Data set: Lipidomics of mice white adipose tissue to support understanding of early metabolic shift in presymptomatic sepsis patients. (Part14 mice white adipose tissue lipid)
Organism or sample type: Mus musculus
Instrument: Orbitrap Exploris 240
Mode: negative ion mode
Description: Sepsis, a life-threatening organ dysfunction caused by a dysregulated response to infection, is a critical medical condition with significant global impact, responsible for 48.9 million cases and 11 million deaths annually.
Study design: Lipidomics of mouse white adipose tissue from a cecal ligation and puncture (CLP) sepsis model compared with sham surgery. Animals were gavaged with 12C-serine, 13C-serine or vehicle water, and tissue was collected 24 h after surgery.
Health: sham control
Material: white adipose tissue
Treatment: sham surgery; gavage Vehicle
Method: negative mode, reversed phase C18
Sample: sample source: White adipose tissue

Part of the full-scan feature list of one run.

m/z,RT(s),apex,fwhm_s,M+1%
317.072,485,8.3e5,6,-
877.126,485,5.2e5,9,-
315.057,485,5.2e5,10,-
1103.049,485,3.7e5,5,-
299.043,485,2.1e6,7,22
952.362,485,1.9e6,8,95
1019.221,485,1.0e6,10,-
952.073,485,8.5e5,4,74
1055.100,485,5.5e5,13,-
1027.156,485,5.5e5,8,-
227.492,485,4.9e5,12,-
1046.174,485,4.9e5,7,-
656.159,485,4.8e5,5,-
1035.153,485,4.3e5,8,-
579.070,486,2.6e6,8,-
729.177,486,1.2e6,8,68
976.234,486,1.2e6,6,-
863.163,486,1.0e6,9,68
237.813,486,6.9e5,7,-
803.196,486,5.9e5,34,82
1092.104,486,5.8e5,17,-
238.063,486,5.4e5,7,-
999.124,486,4.7e5,8,-
1085.128,486,4.0e5,7,101
1065.126,486,3.0e5,6,-
952.108,487,2.4e6,7,-
669.119,487,2.1e6,7,66
580.071,487,1.6e6,8,-
1020.222,487,1.2e6,9,-
581.068,487,1.2e6,8,-
203.074,487,9.5e5,9,-
201.071,487,6.6e5,11,-
987.211,487,5.4e5,6,-
985.213,487,5.1e5,8,-
227.495,487,4.3e5,17,-
741.160,487,1.9e6,8,-
742.161,487,1.6e6,7,-
937.181,487,1.3e6,7,74
1071.065,487,7.3e5,8,-
655.159,487,7.0e5,4,-
787.166,487,6.7e5,7,-
203.087,488,2.2e6,14,-
1036.088,488,1.2e6,15,45
1069.068,488,9.8e5,8,-
1090.104,488,6.2e5,10,-
759.170,488,5.1e5,5,-
998.123,488,4.7e5,8,-
1093.103,488,4.1e5,5,-
1072.183,488,3.8e5,5,-
1005.153,489,7.6e5,11,-
1036.153,489,3.9e5,9,-
877.214,491,6.0e5,21,-
1046.115,491,4.0e5,25,-
713.145,491,3.5e5,12,-
764.523,491,2.1e6,11,45
653.087,491,2.0e6,8,-
595.123,491,5.1e5,9,-
654.087,492,1.5e6,8,62
671.098,492,1.5e6,7,70
661.109,492,4.1e5,4,-
811.127,493,9.8e5,8,-
861.183,493,8.8e5,10,59
812.127,493,8.3e5,8,77
900.180,493,1.1e6,10,74
860.185,493,7.4e5,9,-
892.172,493,6.4e5,12,-
878.215,493,5.4e5,16,-
805.196,493,4.3e5,16,-
799.609,494,8.2e5,9,-
714.147,494,3.1e5,7,-
1000.090,494,2.5e5,5,-
918.206,495,3.1e5,6,-
859.184,495,8.0e5,10,-
865.592,495,6.3e5,9,53
946.085,495,3.7e5,6,78
982.089,495,2.9e5,5,-
920.081,496,6.6e5,8,76
829.579,496,5.4e5,12,-
899.183,496,2.0e6,10,-
879.194,496,1.8e6,8,79
958.053,496,1.2e6,10,85
930.113,496,5.8e5,8,-
1145.091,496,5.3e5,8,85
1056.044,496,4.4e5,8,-
1055.042,496,3.7e5,7,-
1001.095,496,3.6e5,8,-
877.160,496,3.0e5,10,-
960.051,497,1.5e6,8,69
908.148,497,5.5e5,6,-
971.080,497,3.8e5,9,86
983.091,497,2.6e5,3,-
1057.042,498,4.7e5,7,80
796.598,498,4.1e5,7,-
782.494,498,3.6e5,8,52
945.081,498,3.5e5,8,-
1103.054,498,2.8e5,9,80
844.466,498,2.6e5,8,-
968.085,498,7.5e5,9,85
931.112,498,4.1e5,7,-
1163.106,498,3.5e5,6,98
967.174,498,3.3e5,11,-
1090.114,498,2.7e5,12,-
445.084,499,4.8e5,8,39
875.158,500,1.4e6,14,47
595.098,500,6.6e5,8,56
1132.134,500,4.8e5,8,80
757.191,500,4.0e5,8,77
1131.133,500,3.8e5,7,-
1102.057,500,3.0e5,12,-
879.120,500,2.8e5,14,-
797.165,500,2.8e5,8,-
821.189,501,3.4e5,7,83
878.123,501,2.6e5,21,-
882.056,502,1.1e6,8,73
1085.128,502,8.7e5,9,95
793.169,502,8.0e5,7,62
1091.113,502,2.3e5,12,-
892.084,502,2.3e6,8,80
746.512,502,2.2e6,8,48
902.113,502,1.3e6,7,46
803.104,502,3.9e5,12,-
937.181,503,1.5e6,8,89
1055.157,504,2.4e5,12,48
1068.065,505,3.5e5,26,71
804.106,505,2.7e5,17,78
1064.045,505,2.3e5,9,-
993.073,506,1.2e6,10,-
995.071,506,6.1e5,12,56
843.167,506,3.4e5,8,55
982.043,506,1.5e6,8,83
931.132,506,7.6e5,10,-
963.122,506,7.0e5,9,93
1007.149,506,6.7e5,11,92
929.132,506,6.3e5,11,87
852.063,506,3.4e5,7,67
862.092,506,2.8e5,7,53
956.153,506,2.5e5,7,82
992.072,508,1.3e6,10,-
994.072,508,1.0e6,10,-
952.051,508,5.1e5,13,87
944.020,508,3.2e5,16,60
729.108,508,2.4e5,12,48
962.080,508,2.3e5,11,-
728.108,509,3.0e5,12,-
932.144,510,2.4e5,5,-
942.022,510,2.4e5,16,75
817.157,511,7.9e5,13,76
727.108,511,4.5e5,11,-
804.196,512,3.9e5,28,-
935.115,513,3.8e5,12,84
870.481,513,2.5e5,10,50
1052.040,513,4.9e5,9,80
808.511,513,4.0e5,9,44
953.122,514,1.2e6,9,95
1044.010,514,5.8e5,10,69
1042.013,514,5.0e5,11,96
863.162,514,4.4e5,9,86
1107.980,515,1.3e6,17,71
1105.982,515,9.5e5,18,87
1097.087,515,6.2e5,9,89
1116.011,515,5.4e5,9,91
1023.091,515,3.3e5,15,87
1118.009,515,6.3e5,9,76
1027.161,516,2.6e5,9,63
862.092,523,2.6e5,16,-
1097.952,523,4.6e5,18,80
1095.954,523,3.0e5,18,-
746.137,526,4.2e5,12,-
950.173,526,3.5e5,13,-
1096.956,526,2.7e5,18,-
521.082,526,2.6e5,10,41
1146.137,526,2.3e5,9,74
1026.070,527,7.6e5,12,84
968.083,527,6.7e5,11,79
1018.038,527,6.2e5,11,74
1016.039,527,4.4e5,11,96
567.088,527,3.7e5,9,45
978.112,527,2.8e5,8,85
951.165,527,2.7e5,11,51
960.051,527,5.9e5,11,59
958.055,527,4.8e5,11,83
852.063,527,4.2e5,15,73
801.126,527,3.1e5,11,76
1038.092,527,2.6e5,11,50
843.167,527,2.6e5,15,71
896.187,527,2.6e5,11,85
864.087,527,2.5e5,17,49
833.189,528,4.9e5,11,78
854.061,528,4.8e5,14,61
869.165,529,4.9e5,11,79
879.198,530,2.5e5,13,87
249.978,532,6.8e5,3,-
235.926,532,6.0e5,134,-
932.103,532,4.5e5,6,90
215.868,532,4.3e5,68,-
922.077,532,4.0e5,10,83
239.949,532,3.5e5,16,-
225.897,532,3.1e5,68,-
352.853,532,3.0e5,3,-
217.866,532,2.7e5,65,-
